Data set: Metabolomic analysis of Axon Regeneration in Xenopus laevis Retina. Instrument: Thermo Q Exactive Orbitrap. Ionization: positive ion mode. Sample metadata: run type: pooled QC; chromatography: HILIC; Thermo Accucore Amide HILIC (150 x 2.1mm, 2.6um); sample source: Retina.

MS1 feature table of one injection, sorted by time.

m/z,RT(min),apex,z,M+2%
520.3322,14.74,1.1e5,-,-
463.3022,14.74,1.1e5,-,-
472.3624,14.74,1.1e5,-,-
350.3259,14.74,1.1e5,-,-
329.1927,14.74,1.0e5,-,-
416.2844,14.74,1.0e5,-,-
338.1661,14.74,1.0e5,-,-
428.3367,14.74,1.0e5,-,-
366.2844,14.74,9.6e4,-,-
229.1408,14.74,9.5e4,-,-
114.1046,14.74,8.9e4,-,-
87.7109,14.74,8.8e4,-,-
392.2130,14.74,8.8e4,-,-
441.1759,14.74,8.7e4,-,-
343.1046,14.74,8.6e4,-,-
560.4149,14.74,8.6e4,-,-
299.1825,14.74,8.4e4,-,-
154.1418,14.74,8.3e4,-,-
263.0885,14.81,1.2e6,1,-
105.1106,14.81,7.9e5,-,-
83.0609,14.81,7.1e5,-,-
298.3100,14.81,6.0e5,-,-
88.1126,14.81,5.8e5,-,-
146.1174,14.81,5.4e5,-,-
277.1136,14.81,5.3e5,1,-
304.2994,14.81,4.5e5,1,-
256.2994,14.81,4.1e5,-,-
282.3151,14.81,3.9e5,-,-
79.9903,14.81,3.9e5,-,-
132.1019,14.81,3.9e5,1,-
280.0962,14.81,3.7e5,-,-
217.1044,14.81,3.5e5,-,-
279.0835,14.81,3.0e5,-,-
325.1540,14.81,2.5e5,-,-
337.1458,14.81,2.2e5,-,-
261.1305,14.81,2.2e5,-,-
203.1752,14.81,2.1e5,-,-
87.0922,14.81,2.0e5,-,-
387.0865,14.81,1.4e5,-,-
495.0898,14.81,1.4e5,-,-
296.2943,14.81,1.3e5,-,-
597.3392,14.81,1.2e5,-,-
118.1228,14.81,1.2e5,-,-
119.1180,14.81,1.1e5,-,-
409.1828,14.81,8.8e4,-,-
354.1886,14.81,8.5e4,-,-
353.1447,14.83,9.9e5,-,-
102.1281,14.83,8.3e5,-,-
332.3305,14.83,7.8e5,1,-
125.1074,14.83,5.6e5,-,-
196.2058,14.83,5.6e5,-,-
130.1590,14.83,5.3e5,-,-
532.3836,14.83,5.2e5,1,-
182.1901,14.83,4.8e5,-,-
620.4359,14.83,4.1e5,1,-
389.1770,14.83,3.9e5,-,-
146.9802,14.83,3.9e5,-,-
576.4097,14.83,3.7e5,1,5
664.4621,14.83,3.3e5,-,-
139.1228,14.83,3.3e5,1,-
393.2088,14.83,3.1e5,-,-
300.2012,14.83,3.0e5,1,-
300.3256,14.83,2.9e5,-,-
305.1565,14.83,2.9e5,-,-
349.1827,14.83,2.9e5,-,-
581.3650,14.83,2.5e5,1,-
437.2351,14.83,2.5e5,-,-
360.3617,14.83,2.3e5,-,-
474.2911,14.83,2.3e5,-,-
215.1252,14.83,2.2e5,-,-
537.3389,14.83,2.2e5,-,-
97.0764,14.83,2.0e5,-,-
488.3573,14.83,2.0e5,-,-
256.1750,14.83,1.9e5,-,-
708.4879,14.83,1.7e5,1,-
240.1801,14.83,1.6e5,-,-
625.3912,14.83,1.6e5,-,-
114.1279,14.83,1.6e5,-,-
115.1231,14.83,1.5e5,-,-
141.1384,14.83,1.4e5,-,-
789.3804,14.83,1.4e5,-,-
167.1541,14.83,1.4e5,-,-
489.3605,14.83,1.2e5,-,-
332.2118,14.83,1.2e5,-,-
87.7101,14.83,1.1e5,-,-
87.7061,14.83,1.0e5,-,-
789.4097,14.83,1.0e5,-,-
389.2501,14.83,9.8e4,-,-
116.1071,14.83,9.5e4,-,-
245.1355,14.83,9.0e4,-,-
314.2013,14.83,8.8e4,-,-
753.5176,14.83,8.3e4,-,-
144.9820,14.84,8.6e5,-,-
105.0426,14.91,9.8e5,-,-
111.0919,14.91,6.8e5,-,-
79.9903,14.91,2.6e5,-,-
87.0922,14.91,1.1e5,-,-
105.1107,14.93,3.9e5,-,-
304.2994,14.98,1.3e6,1,-
313.1980,14.98,1.3e6,1,-
282.3151,14.98,1.2e6,1,-
389.1771,14.98,1.1e6,1,-
305.1566,14.98,1.1e6,1,-
256.2995,14.98,1.1e6,-,-
296.2427,14.98,9.7e5,1,-
261.1305,14.98,9.5e5,-,-
196.2058,14.98,9.5e5,1,-
337.1459,14.98,9.3e5,1,-
215.1252,14.98,9.1e5,-,-
391.1928,14.98,9.0e5,1,-
105.1107,14.98,8.8e5,-,-
300.3257,14.98,8.7e5,-,-
114.1109,14.98,8.3e5,-,-
139.1229,14.98,8.3e5,-,-
130.1590,14.98,8.0e5,1,-
349.1828,14.98,7.7e5,1,-
182.1902,14.98,7.2e5,1,-
371.0918,14.98,6.9e5,1,-
360.3619,14.98,6.8e5,1,-
576.4098,14.98,6.2e5,1,-
203.1753,14.98,6.2e5,-,-
127.1230,14.98,5.8e5,-,-
532.3836,14.98,5.7e5,-,-
393.2088,14.98,5.6e5,1,-
336.2739,14.98,5.5e5,1,-
344.2274,14.98,5.4e5,-,-
141.1385,14.98,5.2e5,-,-
387.0866,14.98,5.2e5,1,-
251.1850,14.98,5.1e5,-,-
240.1802,14.98,5.0e5,-,-
153.1385,14.98,5.0e5,-,-
155.1444,14.98,4.9e5,-,-
268.2115,14.98,4.9e5,-,-
300.2013,14.98,4.7e5,-,-
118.1228,14.98,4.7e5,-,-
493.3129,14.98,4.6e5,1,-
342.1014,14.98,4.5e5,-,-
388.2535,14.98,4.4e5,-,-
271.1512,14.98,4.3e5,-,-
537.3392,14.98,4.3e5,1,-
350.1663,14.98,4.3e5,1,-
296.2944,14.98,3.9e5,-,-
597.3392,14.98,3.8e5,1,-
495.0899,14.98,3.8e5,-,-
119.1180,14.98,3.8e5,-,-
437.2351,14.98,3.7e5,-,-
346.3100,14.98,3.6e5,-,-
432.2798,14.98,3.5e5,1,-
116.1072,14.98,3.5e5,-,-
581.3653,14.98,3.5e5,1,-
557.1788,14.98,3.4e5,1,-
167.1541,14.98,3.3e5,-,-
375.1615,14.98,3.3e5,-,-
193.1334,14.98,3.3e5,-,-
365.1568,14.98,3.2e5,-,-
405.0527,14.98,3.1e5,-,-
173.0783,14.98,3.1e5,-,-
380.2132,14.98,3.1e5,-,-
641.3654,14.98,3.1e5,-,-
255.1564,14.98,3.1e5,-,-
114.1279,14.98,3.0e5,-,-
354.2845,14.98,3.0e5,-,-
625.3913,14.98,3.0e5,1,-
403.1928,14.98,2.9e5,-,-
329.1929,14.98,2.9e5,-,-
256.1751,14.98,2.8e5,-,-
602.2364,14.98,2.8e5,1,-
553.3129,14.98,2.7e5,-,-
259.1513,14.98,2.6e5,-,-
202.1799,14.98,2.6e5,-,-
289.1408,14.98,2.6e5,-,-
312.2892,14.98,2.6e5,-,-
409.1828,14.98,2.5e5,-,-
245.1357,14.98,2.5e5,-,-
474.2914,14.98,2.4e5,-,-
155.1541,14.98,2.4e5,-,-
301.0748,14.98,2.4e5,-,-
160.1331,14.98,2.3e5,-,-
341.2657,14.98,2.2e5,-,-
141.1021,14.98,2.1e5,-,-
321.1306,14.98,2.1e5,-,-
372.2586,14.98,2.1e5,-,-
371.2399,14.98,2.1e5,-,-
511.0849,14.98,2.1e5,-,-
449.2868,14.98,2.1e5,-,-
460.2756,14.98,2.0e5,1,-
347.1825,14.98,2.0e5,-,-
195.1226,14.98,2.0e5,-,-
425.2867,14.98,1.9e5,-,-
408.2445,14.98,1.9e5,-,-
685.3918,14.98,1.9e5,-,-
481.2614,14.98,1.9e5,-,-
630.2677,14.98,1.8e5,1,-
212.1490,14.98,1.8e5,-,-
222.1698,14.98,1.8e5,-,-
669.4172,14.98,1.8e5,1,-
342.3361,14.98,1.8e5,-,-
350.3259,14.98,1.7e5,-,-
322.1350,14.98,1.7e5,-,-
250.2010,14.98,1.7e5,-,-
327.2501,14.98,1.7e5,-,-
389.2504,14.98,1.7e5,-,-
373.2191,14.98,1.7e5,-,-
472.3626,14.98,1.6e5,-,-
507.3286,14.98,1.6e5,-,-
479.0949,14.98,1.6e5,-,-
476.3058,14.98,1.6e5,-,-
129.1387,14.98,1.6e5,-,-
417.2084,14.98,1.6e5,-,-
509.2872,14.98,1.6e5,-,-
254.2838,14.98,1.5e5,-,-
378.1976,14.98,1.5e5,1,-
314.3048,14.98,1.5e5,-,-
457.2765,14.98,1.5e5,-,-
348.3257,14.98,1.5e5,-,-
158.1539,14.98,1.5e5,-,-
590.4253,14.98,1.4e5,-,-
118.0864,14.98,1.4e5,-,-
516.3887,14.98,1.4e5,-,-
444.3311,14.98,1.4e5,-,-
475.2948,14.98,1.3e5,-,-
183.1622,14.98,1.3e5,-,-
407.0494,14.98,1.3e5,-,-
546.3992,14.98,1.3e5,-,-
318.2918,14.98,1.3e5,-,-
231.1201,14.98,1.2e5,-,-
416.2847,14.98,1.2e5,-,-
309.2461,14.98,1.2e5,-,-
713.4432,14.98,1.2e5,-,-
322.2948,14.98,1.1e5,-,-
294.2271,14.98,1.1e5,-,-
205.1909,14.98,1.1e5,-,-
502.3727,14.98,1.1e5,-,-
309.2265,14.98,1.1e5,-,-
729.4173,14.98,1.1e5,-,-
520.3320,14.98,1.1e5,-,-
560.4148,14.98,1.0e5,-,-
104.1055,14.98,1.0e5,-,-
291.2159,14.98,1.0e5,-,-
290.1665,14.98,1.0e5,-,-
266.1958,14.98,9.9e4,-,-
150.1276,14.98,9.9e4,-,-
317.1930,14.98,9.8e4,-,-
338.1662,14.98,9.7e4,-,-
278.2323,14.98,9.6e4,-,-
364.3416,14.98,9.5e4,-,-
327.2563,14.98,9.4e4,-,-
320.2943,14.98,9.4e4,-,-
174.1850,14.98,8.7e4,-,-
773.4439,14.98,8.6e4,-,-
326.3776,14.98,8.2e4,-,-
